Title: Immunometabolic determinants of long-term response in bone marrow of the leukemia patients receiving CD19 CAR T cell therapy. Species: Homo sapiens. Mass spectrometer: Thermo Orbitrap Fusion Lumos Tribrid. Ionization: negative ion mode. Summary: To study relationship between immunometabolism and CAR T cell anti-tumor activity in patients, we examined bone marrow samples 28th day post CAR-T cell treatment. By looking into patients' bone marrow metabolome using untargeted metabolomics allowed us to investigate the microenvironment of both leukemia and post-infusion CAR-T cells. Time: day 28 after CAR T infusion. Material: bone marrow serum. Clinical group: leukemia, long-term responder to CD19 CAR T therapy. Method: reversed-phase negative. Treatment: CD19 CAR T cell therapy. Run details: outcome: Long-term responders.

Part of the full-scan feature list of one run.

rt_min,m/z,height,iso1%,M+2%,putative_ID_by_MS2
1.53,157.0119,1.8e6,5,-,
1.53,255.8223,1.6e6,-,-,
1.53,157.8631,1.6e6,-,-,
1.53,257.8193,1.5e6,-,-,
1.56,328.9934,2.8e6,13,5,
1.57,283.9330,1.5e6,-,-,
1.58,413.0793,3.8e6,14,5,
1.58,293.9620,2.2e6,-,-,
1.58,185.0569,2.1e6,8,-,
1.60,195.0448,7.4e7,7,2,
1.60,114.0276,2.0e6,6,-,
1.60,435.0141,1.7e6,19,7,
1.60,113.0213,1.6e6,-,-,
1.61,191.0199,3.7e7,7,1,
1.61,151.0262,1.0e7,5,-,
1.61,409.0542,3.8e6,13,4,
1.61,194.0388,2.2e6,-,-,
1.61,111.0088,2.2e6,-,-,
1.61,439.9838,2.0e6,16,4,
1.61,444.0089,2.0e6,18,6,
1.61,430.9890,1.8e6,18,7,
1.65,243.0623,7.2e6,10,-,
1.65,289.0679,1.4e6,-,-,
1.66,128.0353,6.2e7,6,1,
1.66,180.0667,8.1e6,9,-,
1.66,372.1049,5.3e6,14,-,
1.66,279.0389,5.2e6,11,32,
1.66,383.1225,4.4e6,20,-,Tyrosine; C9H11NO3 [2M+Na-2H]-
1.66,279.0597,3.0e6,12,-,
1.66,331.0914,2.5e6,14,22,
1.66,429.0305,2.4e6,19,-,
1.66,357.0553,1.9e6,12,-,
1.66,371.0364,1.6e6,20,-,
1.66,425.0055,1.4e6,20,-,
1.66,185.9940,1.4e6,7,27,
1.66,248.0541,1.3e6,12,-,C10H11NNaO5-
1.69,112.9855,1.3e8,2,1,
1.69,248.9604,3.5e6,5,-,
1.69,226.9785,3.5e6,-,-,
1.73,198.9364,4.0e6,-,-,
1.73,235.9262,1.7e6,4,-,
1.78,195.8110,4.1e6,-,-,
1.78,122.0476,2.1e6,-,-,
1.79,197.8080,5.2e6,2,46,
1.80,121.0443,1.2e8,5,1,
1.80,265.0780,1.1e7,8,2,
1.80,296.0077,4.5e6,-,-,
1.80,305.0235,4.3e6,10,6,
1.80,281.8860,4.3e6,5,96,
1.80,245.9093,2.6e6,4,57,
1.80,327.0055,2.1e6,13,7,
1.80,285.8801,1.3e6,5,11,
1.80,287.0601,1.2e6,11,-,
1.81,228.9771,2.8e6,-,-,
1.81,120.0386,2.3e6,-,-,
1.81,240.9939,1.5e6,5,5,
1.83,117.0194,2.3e6,6,-,
1.87,284.0254,2.1e6,8,7,
1.94,197.8081,2.6e6,-,-,
1.94,195.8111,2.1e6,2,-,
2.01,224.0790,2.4e6,8,-,Acyclovir; C8H11N5O3 [M-H]-
2.08,284.0254,3.9e6,9,7,
2.08,289.9820,1.3e6,9,12,
2.09,232.0286,1.4e6,7,4,C8H10NO5S-
2.21,197.8081,1.4e6,2,47,
2.25,267.0735,2.6e6,10,-,
2.33,116.9286,2.7e6,-,-,
2.38,116.9286,2.7e6,-,-,
2.61,210.9727,1.7e6,3,7,
3.79,165.0418,1.4e6,6,-,C6H5N4O2-
4.15,319.0132,3.0e6,12,6,
4.15,165.0751,1.4e6,-,-,
4.15,164.0718,1.3e6,-,-,
4.16,318.0102,2.6e6,-,-,
5.12,198.9364,1.0e7,-,-,
5.12,170.9416,1.8e6,-,-,
5.12,172.9373,1.5e6,-,-,
5.44,184.0618,2.7e6,9,-,C8H10NO4-
5.56,218.1034,1.8e6,9,-,pantothenic acid; C9H17NO5 [M-H]-
5.65,513.1950,1.6e6,22,-,
5.72,117.0557,7.6e6,6,1,C5H9O3-
5.77,470.6687,4.1e7,44,-,
5.77,203.0824,3.0e7,12,-,
5.77,942.3439,2.9e7,44,13,
5.77,481.6594,7.3e6,44,-,
5.77,429.1545,7.0e6,23,3,C22H22N4NaO4-
5.77,501.6325,4.6e6,52,-,
5.77,357.0207,4.4e6,18,6,
5.77,271.0698,4.1e6,13,-,C12H12N2NaO4-
5.77,515.1052,3.4e6,33,7,
5.77,673.1901,2.8e6,42,15,
5.77,964.3260,2.7e6,41,14,
5.77,407.1726,2.6e6,25,-,C22H23N4O4-
5.77,194.0458,1.8e6,-,-,C9H8NO4-
5.77,492.6506,1.5e6,42,-,
5.88,181.0507,6.1e6,10,-,C9H9O4-
5.88,179.0576,1.3e6,8,-,
5.90,186.0773,2.0e6,8,-,
5.90,188.9864,1.1e7,7,5,C6H5O5S-
5.98,206.9727,1.3e6,5,-,
5.99,255.8223,1.4e6,-,-,
5.99,257.8192,1.4e6,-,-,
6.02,259.1299,2.4e6,12,-,gamma-Glutamylleucine; C11H20N2O5 [M-H]-
6.16,293.1145,1.3e6,12,-,
6.27,406.1422,1.5e6,21,3,
6.33,601.7773,3.8e6,66,-,
6.34,172.9914,1.7e7,6,4,
6.34,673.8039,1.8e6,70,-,
6.34,766.8356,2.9e6,78,-,
6.38,178.0510,1.4e7,10,-,C9H8NO3-
6.39,129.0557,2.2e7,7,1,C6H9O3-
6.39,197.0432,1.3e6,8,-,
6.40,731.3176,1.0e7,74,-,
6.40,742.3082,1.3e6,76,-,
6.44,263.1037,8.8e6,14,-,Phenylacetylglutamine; C13H16N2O4 [M-H]-
6.45,170.0823,7.4e6,8,-,
6.45,238.0698,2.0e6,10,-,
6.45,324.0206,1.7e6,12,6,
6.48,112.9856,3.8e6,-,-,
6.50,806.8187,8.0e6,78,-,
6.54,771.3002,4.8e6,77,-,
6.56,428.0772,2.5e6,17,-,
6.57,757.8303,3.2e6,78,-,
6.60,544.2032,4.8e6,55,-,
6.60,1089.4135,2.3e6,54,18,
6.62,129.0557,3.2e7,7,1,C6H9O3-
6.62,203.0020,2.6e6,7,4,C7H7O5S-
6.62,197.0432,1.8e6,8,-,
6.62,282.9938,1.3e6,8,7,
6.62,281.1006,1.3e6,12,-,
6.63,310.0505,5.9e6,12,4,C12H12N3O5S-
6.65,212.0023,1.6e7,9,4,C8H6NO4S-
6.67,311.1403,8.0e6,19,-,C18H19N2O3-
6.69,595.7535,1.8e6,60,-,
6.75,653.2672,5.3e6,67,-,
6.86,173.0819,1.5e6,9,-,C8H13O4-
7.01,317.1144,2.3e6,18,-,
7.04,661.2543,2.2e7,71,-,
7.04,255.0874,6.8e6,13,-,C12H15O6-
7.04,672.2449,2.8e6,63,-,
7.09,204.0665,3.2e6,12,-,
7.10,351.1108,6.9e6,37,-,
7.10,171.0663,1.5e6,9,-,C8H11O4-
7.10,703.2293,1.3e6,34,-,
7.11,696.7723,2.7e7,73,-,
7.11,707.7628,3.3e6,-,-,
7.13,235.9261,3.3e6,-,-,
7.15,697.7660,1.4e7,12,-,
7.15,698.2670,5.6e6,8,-,
7.15,708.2592,2.3e6,71,-,
7.15,317.1143,2.0e6,17,-,
7.16,485.1664,1.4e6,28,-,C22H29O12-
7.19,203.0018,3.4e7,7,4,C7H7O5S-
7.19,123.0451,1.9e6,-,-,
7.22,617.7379,2.1e8,66,-,
7.22,1236.4804,3.4e7,64,24,
7.22,628.7279,1.7e7,57,-,
7.22,648.7016,6.0e6,71,-,
7.22,644.1935,4.2e6,87,-,
7.22,639.7193,3.0e6,66,-,
7.22,1258.4620,2.7e6,60,22,
7.22,636.7115,2.0e6,65,-,
7.22,648.2037,1.5e6,-,-,
7.25,252.0448,2.9e6,11,-,C10H10N3O3S-
7.28,589.3036,1.8e6,34,8,
7.30,187.0976,4.2e6,9,-,C9H15O4-
7.37,187.0070,8.2e7,8,4,C7H7O4S-
7.37,107.0502,1.3e6,10,-,
7.38,294.0553,1.0e8,14,4,C12H12N3O4S-
7.38,198.0230,4.2e6,8,5,
7.38,482.0699,1.2e6,23,-,
7.39,362.0429,1.9e6,16,-,C13H13N3NaO6S-
7.39,589.1185,1.4e6,-,-,C24H25N6O8S2-
7.40,541.2656,5.6e6,31,6,C27H41O11-
7.43,331.1301,1.6e6,19,-,C17H19N2O5-
7.51,539.2500,3.4e6,29,-,C27H39O11-
7.56,385.1690,1.7e6,19,6,
7.60,331.1301,2.2e6,17,-,C17H19N2O5-
7.61,174.9561,1.9e6,-,-,
7.62,525.2705,3.6e6,29,-,C27H41O10-
7.69,541.2656,1.7e6,33,-,
7.70,201.1132,2.2e6,10,-,C10H17O4-
7.74,464.3019,1.8e6,29,-,
7.79,407.2077,4.2e6,23,-,Hydrocortisone; C21H30O5 [M+HCOO]-
7.81,600.2854,1.5e6,31,-,
7.84,527.2135,2.8e6,26,-,C25H35O12-
7.85,583.2564,6.3e6,37,7,
7.97,415.1978,1.6e6,24,-,C20H31O9-
7.99,259.0010,1.4e6,7,-,
7.99,228.9906,1.4e6,6,-,
8.00,525.2705,1.7e6,31,-,C27H41O10-
8.09,185.0012,5.5e6,8,37,
8.09,126.9956,3.4e6,7,31,
8.16,565.3019,2.1e6,33,-,C30H45O10-
8.18,227.1289,1.8e6,11,-,C12H19O4-
8.19,613.3598,6.7e6,35,8,C32H53O11-
8.20,242.1762,8.1e6,13,-,
8.23,383.1533,6.1e6,20,4,
8.25,567.3178,1.4e6,35,-,
8.25,313.1196,2.5e6,17,-,C17H17N2O4-
8.27,279.0071,1.8e6,9,-,
8.27,245.0489,1.8e6,12,-,C10H13O5S-
8.30,511.2913,2.7e6,32,-,C27H43O9-
8.31,464.3019,9.8e6,29,5,
8.32,624.3396,1.9e7,36,8,C32H50NO11-
8.32,229.1445,2.0e6,-,-,
8.32,646.3218,1.8e6,36,-,C32H49NNaO11-
8.32,224.0619,1.4e6,-,-,
8.36,239.0925,1.7e7,14,-,C12H15O5-
8.36,246.9811,4.3e6,6,-,
8.36,195.1026,2.3e6,-,-,C11H15O3-
8.38,875.3546,3.3e7,51,15,
8.38,229.1445,2.0e6,-,-,
8.38,660.1687,1.8e6,39,-,
8.38,943.3421,1.8e6,53,-,
8.39,627.3758,3.8e6,37,10,
8.41,313.1196,3.6e6,17,-,
8.41,264.9914,3.5e6,7,-,
8.41,218.9884,1.4e6,-,-,
8.45,506.3252,2.5e6,-,-,
8.46,566.3463,8.7e6,-,-,LPC 18:1; C26H52NO7P [M+HCOO]-
8.47,296.9980,2.8e6,8,-,
8.49,215.0513,1.3e6,-,-,
8.51,581.2409,3.7e6,35,-,
8.56,278.9878,1.4e6,-,-,
8.58,540.3309,1.0e7,28,6,
8.60,446.2916,1.4e6,-,-,
8.62,625.3601,1.3e6,35,-,C33H53O11-
8.64,493.2444,1.3e7,30,-,C26H37O9-
8.64,480.3098,3.2e6,-,-,C23H47NO7P-
8.65,608.3449,3.3e6,35,-,
8.65,240.9906,3.1e6,-,-,
8.65,556.3251,3.0e6,28,-,
8.65,291.0074,1.8e6,-,-,
8.65,193.0870,1.3e6,-,-,
8.67,631.2417,2.3e6,38,-,
8.67,283.0009,1.3e6,-,-,
8.68,567.3176,2.9e6,35,8,
8.68,385.2384,2.3e6,-,-,C24H33O4-
8.68,243.1602,2.0e6,-,-,
8.68,505.2081,1.9e6,-,-,
8.71,256.9854,4.8e6,-,-,
8.72,258.9812,1.5e6,-,-,
8.74,591.3193,5.3e6,37,-,C33H43N4O6-
8.74,253.1445,1.8e6,-,-,
8.74,209.1546,1.6e6,-,-,
8.74,305.0035,1.5e6,-,-,
8.75,567.3498,2.8e6,-,-,
8.78,356.9989,1.7e6,11,-,
8.79,320.9980,1.3e6,-,-,
8.80,567.3178,1.4e6,-,-,
8.82,323.0136,2.0e6,-,-,
8.84,448.3071,4.3e7,28,5,
8.84,516.2943,2.6e6,26,-,C27H43NNaO7-
8.85,413.2006,9.4e6,23,3,
8.85,314.9887,2.3e6,-,-,
8.87,257.1758,3.2e6,-,-,C14H25O4-
8.87,274.9759,2.8e6,-,-,
8.90,350.2102,1.3e6,-,-,C16H33NO5P-
8.91,379.0008,1.3e6,-,-,
8.94,448.3071,3.2e7,29,5,
8.94,516.2942,1.7e6,30,-,C27H43NNaO7-
8.95,369.1740,2.8e6,22,-,
8.96,293.1760,4.9e6,18,-,
8.96,236.1054,1.6e6,-,-,
8.97,207.1390,5.0e6,13,-,
8.97,257.1758,1.4e6,-,-,
8.98,247.0000,1.5e6,-,-,
9.02,267.1237,2.6e7,15,-,C14H19O5-
9.02,374.2449,4.5e6,22,-,
9.02,223.1340,3.4e6,-,-,C13H19O3-
9.02,420.2509,1.8e6,-,-,
9.04,507.2236,6.3e6,29,-,C26H35O10-
9.04,481.2809,6.3e6,28,-,C26H41O8-
9.05,308.9980,1.6e6,-,-,
9.06,355.0198,1.8e6,-,-,
9.07,391.2855,1.7e6,-,-,
9.08,341.0040,2.0e6,-,-,
9.09,376.2258,2.9e6,21,-,C18H35NO5P-
9.11,322.9943,1.3e6,-,-,
9.14,239.1289,1.5e6,-,-,C13H19O4-
9.21,355.0005,1.3e6,-,-,
9.25,293.1760,2.3e6,-,-,C17H25O4-
9.27,194.0822,5.7e6,-,-,
9.27,311.1689,1.5e6,18,-,
9.34,397.2233,1.4e6,-,-,C21H33O7-
9.40,554.3465,3.2e6,32,-,
9.41,229.0540,2.8e6,13,-,C10H13O4S-
9.48,391.2854,2.0e7,25,-,
9.48,437.2913,2.5e6,-,-,C25H41O6-
9.48,469.2268,1.7e6,23,-,
9.48,459.2733,1.6e6,-,-,
9.48,389.2698,1.3e6,-,-,
9.52,378.2414,4.8e6,20,-,
9.52,285.2070,1.4e6,-,-,
9.72,586.3156,1.6e6,31,-,LPC 20:5; C28H48NO7P [M+HCOO]-
9.74,449.2550,2.0e6,-,-,C25H37O7-
9.76,239.0673,4.4e6,-,-,C10H11N2O5-
9.78,429.3013,5.3e6,27,-,
9.78,311.2231,5.0e6,19,-,
9.78,476.2786,2.2e6,-,-,LPE 18:2; C23H44NO7P [M-H]-
9.78,475.3068,1.4e6,-,-,C28H43O6-
9.80,524.2784,1.1e7,28,-,LPE 22:6; C27H44NO7P [M-H]-
9.80,452.2788,2.0e6,19,-,
9.80,528.2639,1.2e6,39,-,
9.81,512.2996,6.3e6,23,-,LPC 14:0; C22H46NO7P [M+HCOO]-
9.85,500.2785,1.3e7,28,-,
9.86,233.1547,2.2e6,-,-,
9.88,476.2785,2.5e7,26,5,LPE 18:2; C23H44NO7P [M-H]-
9.91,802.5607,2.1e7,-,-,C42H80NO8P [M+HCOO]-
9.91,453.3227,1.9e6,-,-,C26H45O6-
9.91,221.1547,1.4e6,-,-,
9.95,747.5665,2.7e6,47,14,
9.95,855.5949,1.7e6,-,-,
9.96,803.5644,1.0e7,79,-,
9.96,827.5642,6.5e6,-,-,
9.96,829.5792,3.7e6,-,-,
9.96,742.5399,1.7e6,-,-,
9.96,853.5792,1.6e6,-,-,
9.97,776.5452,1.5e6,48,-,
9.98,313.2387,1.3e6,-,-,
10.00,538.3154,5.4e6,29,-,
10.01,478.2941,1.7e6,24,-,C23H45NO7P-
10.01,297.2437,1.3e6,-,-,
10.02,319.2281,3.0e6,-,-,
10.04,826.5608,1.3e7,-,-,
10.04,828.5748,7.9e6,-,-,
10.04,830.5909,5.6e6,46,14,PC 36:2; C44H84NO8P [M+HCOO]-
10.04,852.5755,3.0e6,-,-,
10.05,612.3314,4.8e6,37,7,LPC 22:6; C30H50NO7P [M+HCOO]-
10.08,251.0959,2.7e6,-,-,C10H19O5S-
10.10,502.2943,1.7e6,-,-,LPE 20:3; C25H46NO7P [M-H]-
10.11,564.3309,6.0e6,-,-,LPC 18:2; C26H50NO7P [M+HCOO]-
10.13,367.1584,2.1e7,21,4,
10.15,588.3311,1.2e7,32,7,LPC 20:4; C28H50NO7P [M+HCOO]-
10.15,528.3098,2.5e6,36,-,
10.20,452.2788,7.4e6,24,-,LPE 16:0; C21H44NO7P [M-H]-
10.20,854.5909,3.4e6,-,-,PC 38:4; C46H84NO8P [M+HCOO]-
10.20,341.8574,1.2e6,-,-,
10.22,311.1689,1.5e6,-,-,
10.23,147.9212,1.4e6,-,-,
10.24,250.1449,8.0e6,15,-,
10.25,284.2230,1.4e6,-,-,
10.26,850.5606,1.9e6,-,-,PC 38:6; C46H80NO8P [M+HCOO]-
10.28,489.3588,1.5e6,-,-,
10.29,564.3307,5.2e7,31,6,LPC 18:2; C26H50NO7P [M+HCOO]-
10.29,504.3098,1.3e7,28,5,C25H47NO7P-
10.29,632.3190,1.3e6,36,-,C28H52NNaO11P-
10.30,526.3152,1.3e6,28,27,
10.34,478.2941,8.4e6,27,-,LPE 18:1; C23H46NO7P [M-H]-
10.34,365.2696,2.0e6,-,-,
10.38,249.1496,1.8e6,-,-,C15H21O3-
10.38,149.9369,1.3e6,-,-,
10.41,570.3682,1.7e6,-,-,
10.41,193.9267,1.4e6,-,-,
10.43,436.2838,1.9e6,24,-,C21H43NO6P-
10.45,508.3410,7.4e6,30,-,C25H51NO7P-
10.47,568.3621,2.6e7,31,-,
10.48,341.2697,2.2e6,-,-,
10.55,298.9431,6.4e6,5,-,
10.68,441.3591,1.7e6,-,-,
10.70,465.3588,2.2e6,27,-,
10.74,391.2855,1.3e6,-,-,
10.77,590.3470,1.5e6,38,-,LPC 20:3; C28H52NO7P [M+HCOO]-
10.84,369.1740,2.9e6,-,-,
10.91,465.3588,1.5e6,28,-,
10.96,540.3311,1.7e6,30,-,
10.99,439.3433,1.9e6,22,-,
11.02,510.2533,1.4e6,-,-,
11.03,379.1582,7.2e6,28,-,
11.03,279.2328,2.0e6,-,-,
11.03,411.3485,1.9e6,-,-,
11.03,134.8946,1.7e6,-,-,
11.03,463.3434,1.5e6,-,-,
11.05,485.3850,1.3e6,-,-,
11.09,429.1955,2.4e6,-,-,
11.09,517.3900,1.4e6,-,-,
11.10,143.0714,2.0e6,-,-,
11.11,173.0455,4.9e6,-,-,C7H9O5-
11.11,245.1030,1.9e6,-,-,C11H17O6-
11.13,511.4004,1.8e6,32,-,
11.14,445.3328,5.8e6,31,-,
11.17,134.8946,1.5e6,-,-,
11.21,415.0211,1.5e6,-,-,
11.22,391.0012,2.4e6,-,-,
11.23,537.4163,1.4e7,33,-,C32H57O6-
11.25,467.3744,1.0e7,32,-,C28H51O5-
11.26,539.4316,7.5e6,39,-,
11.26,397.2056,3.1e6,28,-,C21H33O5S-
11.26,358.9948,1.9e6,-,-,
11.27,182.9884,2.4e6,-,-,C3HF6O2-
11.27,339.0073,1.4e6,-,-,
11.36,467.3744,5.3e6,33,-,
11.36,246.9052,3.2e6,-,-,
11.36,373.0103,1.9e6,-,-,
11.36,399.0082,1.6e6,-,-,
11.36,367.0017,1.4e6,-,-,
11.37,539.4319,1.1e7,35,-,C32H59O6-
11.37,591.4635,7.1e6,40,-,C36H63O6-
11.37,355.1583,6.3e6,-,-,
